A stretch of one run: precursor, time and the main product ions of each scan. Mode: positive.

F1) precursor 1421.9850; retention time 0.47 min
#1 '91.8912': 7
#2 '95.0104': 7
#3 '185.9496': 7
#4 '243.9410': 6
#5 '245.9368': 37
#6 '246.9209': 12
#7 '247.9328': 100
#8 '248.9174': 9
#9 '250.9116': 18
#10 '321.9298': 10

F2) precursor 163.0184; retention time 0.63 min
#1 '98.9754': 5
#2 '103.9557': 17
#3 '116.9860': 4
#4 '121.0074': 17
#5 '121.9663': 67
#6 '122.0191': 5
#7 '139.0184': 12
#8 '140.0300': 23
#9 '145.0645': 4
#10 '163.0183': 100

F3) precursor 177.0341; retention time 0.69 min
#1 '121.0077': 12
#2 '135.0233': 9
#3 '139.0182': 9
#4 '153.0339': 7
#5 '153.9372': 5
#6 '163.0183': 100

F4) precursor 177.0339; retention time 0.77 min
#1 '121.0076': 10
#2 '135.0233': 10
#3 '139.0183': 9
#4 '153.0341': 8
#5 '163.0183': 100

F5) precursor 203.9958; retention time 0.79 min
#1 '103.9557': 22
#2 '121.0077': 14
#3 '121.9663': 100
#4 '128.9509': 11
#5 '139.0183': 12
#6 '162.0342': 20
#7 '163.0183': 47
#8 '180.0449': 11
#9 '181.0288': 26
#10 '186.0341': 5

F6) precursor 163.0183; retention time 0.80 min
#1 '90.9477': 4
#2 '103.9557': 24
#3 '121.0077': 39
#4 '121.9662': 100
#5 '122.0191': 7
#6 '135.0232': 5
#7 '139.0182': 31
#8 '140.0300': 35
#9 '149.0027': 5
#10 '163.0182': 61

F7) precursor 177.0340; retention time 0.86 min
#1 '121.0076': 11
#2 '135.0233': 9
#3 '139.0183': 10
#4 '153.0340': 8
#5 '163.0183': 100

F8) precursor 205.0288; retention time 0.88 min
#1 '90.9478': 23
#2 '105.9348': 12
#3 '113.9638': 25
#4 '128.9508': 16
#5 '128.9872': 15
#6 '149.9610': 15
#7 '163.0183': 100
#8 '163.9782': 45
#9 '181.0287': 55
#10 '190.9871': 10

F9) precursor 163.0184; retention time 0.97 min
#1 '103.9557': 19
#2 '121.0077': 21
#3 '121.9663': 69
#4 '128.9511': 4
#5 '139.0183': 19
#6 '140.0301': 21
#7 '163.0184': 100

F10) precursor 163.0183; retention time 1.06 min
#1 '84.9596': 4
#2 '98.9754': 3
#3 '103.9557': 17
#4 '116.9663': 4
#5 '121.0075': 21
#6 '121.9662': 72
#7 '139.0184': 11
#8 '139.9824': 15
#9 '140.0299': 34
#10 '163.0183': 100

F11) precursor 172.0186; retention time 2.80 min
#1 '89.9400': 16
#2 '107.9505': 17
#3 '121.0077': 90
#4 '125.9611': 14
#5 '130.9665': 64
#6 '139.0183': 100
#7 '148.9772': 83
#8 '149.0025': 20
#9 '167.0132': 20

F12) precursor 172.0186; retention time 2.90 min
#1 '89.9400': 16
#2 '107.9505': 21
#3 '121.0077': 93
#4 '125.9611': 14
#5 '130.9666': 72
#6 '139.0183': 100
#7 '148.9772': 92
#8 '149.0025': 20
#9 '167.0132': 18

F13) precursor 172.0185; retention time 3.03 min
#1 '89.9400': 20
#2 '107.9504': 21
#3 '121.0077': 84
#4 '125.9611': 16
#5 '130.9665': 80
#6 '139.0183': 100
#7 '148.9772': 99
#8 '149.0025': 21
#9 '167.0132': 19

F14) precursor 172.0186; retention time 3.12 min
#1 '89.9400': 18
#2 '107.9505': 21
#3 '121.0077': 78
#4 '125.9612': 16
#5 '130.9666': 75
#6 '139.0183': 86
#7 '148.9772': 100
#8 '149.0025': 18
#9 '167.0132': 18

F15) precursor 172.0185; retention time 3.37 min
#1 '89.9400': 19
#2 '107.9505': 18
#3 '121.0077': 65
#4 '125.9612': 15
#5 '130.9666': 70
#6 '139.0183': 72
#7 '148.9772': 100
#8 '149.0024': 15
#9 '167.0132': 13

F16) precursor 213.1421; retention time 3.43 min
#1 '84.9599': 11
#2 '121.0077': 44
#3 '129.0480': 15
#4 '139.0183': 35
#5 '145.0430': 28
#6 '149.0029': 11
#7 '167.0133': 8
#8 '172.0186': 33
#9 '195.1313': 15
#10 '213.1420': 100

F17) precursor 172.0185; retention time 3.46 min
#1 '89.9400': 19
#2 '107.9505': 23
#3 '121.0077': 65
#4 '125.9612': 16
#5 '130.9666': 81
#6 '139.0183': 68
#7 '148.9772': 100
#8 '149.0024': 13
#9 '167.0133': 12

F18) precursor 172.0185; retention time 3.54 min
#1 '89.9400': 17
#2 '107.9505': 21
#3 '121.0077': 56
#4 '125.9611': 16
#5 '130.9665': 81
#6 '139.0183': 64
#7 '148.9772': 100
#8 '149.0023': 12
#9 '167.0133': 12

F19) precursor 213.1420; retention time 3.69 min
#1 '121.0077': 11
#2 '129.0479': 14
#3 '131.0275': 4
#4 '139.0183': 11
#5 '145.0429': 26
#6 '172.0186': 7
#7 '179.1001': 6
#8 '195.1313': 16
#9 '197.1106': 8
#10 '213.1420': 100

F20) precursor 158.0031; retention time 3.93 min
#1 '78.9973': 22
#2 '97.0077': 45
#3 '106.9920': 97
#4 '125.0026': 100
#5 '158.0034': 5

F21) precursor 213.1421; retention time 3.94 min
#1 '84.9599': 7
#2 '121.0077': 21
#3 '129.0479': 15
#4 '139.0183': 18
#5 '145.0430': 28
#6 '149.0026': 6
#7 '172.0186': 15
#8 '195.1312': 16
#9 '197.1106': 9
#10 '213.1420': 100

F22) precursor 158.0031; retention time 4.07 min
#1 '78.9972': 21
#2 '97.0077': 45
#3 '106.9920': 95
#4 '125.0026': 100
#5 '158.0030': 5

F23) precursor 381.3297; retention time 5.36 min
#1 '113.0166': 1
#2 '120.8633': 1
#3 '129.0479': 13
#4 '131.0272': 2
#5 '145.0429': 16
#6 '147.0223': 2
#7 '347.2884': 3
#8 '363.3186': 6
#9 '365.2991': 4
#10 '381.3300': 100

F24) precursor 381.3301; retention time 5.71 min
#1 '113.0166': 1
#2 '129.0479': 11
#3 '131.0272': 2
#4 '145.0429': 16
#5 '147.0222': 1
#6 '347.2881': 2
#7 '363.3192': 6
#8 '365.2985': 4
#9 '381.3299': 100

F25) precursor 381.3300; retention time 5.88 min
#1 '113.0166': 1
#2 '129.0480': 10
#3 '131.0274': 2
#4 '145.0429': 15
#5 '147.0223': 1
#6 '345.2715': 1
#7 '347.2884': 2
#8 '363.3193': 5
#9 '365.2990': 3
#10 '381.3300': 100

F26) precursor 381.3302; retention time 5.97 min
#1 '113.0167': 1
#2 '129.0479': 11
#3 '131.0273': 2
#4 '145.0429': 16
#5 '147.0221': 1
#6 '347.2878': 2
#7 '363.3194': 7
#8 '365.2982': 4
#9 '381.3299': 100

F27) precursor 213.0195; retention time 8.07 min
#1 '144.9819': 4
#2 '148.9771': 24
#3 '162.9927': 100
#4 '186.0087': 4
#5 '213.0196': 68

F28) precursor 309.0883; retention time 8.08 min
#1 '84.9599': 16
#2 '113.9638': 75
#3 '131.9742': 15
#4 '141.9587': 100
#5 '159.9693': 71
#6 '244.9141': 16
#7 '257.8766': 31
#8 '262.9224': 17
#9 '268.0624': 56
#10 '285.8424': 19

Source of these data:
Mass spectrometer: Q Exactive
Study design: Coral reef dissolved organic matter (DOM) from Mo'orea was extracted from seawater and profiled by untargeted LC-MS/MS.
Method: Q Exactive LC-MS/MS, PPL extract
Run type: blank
Data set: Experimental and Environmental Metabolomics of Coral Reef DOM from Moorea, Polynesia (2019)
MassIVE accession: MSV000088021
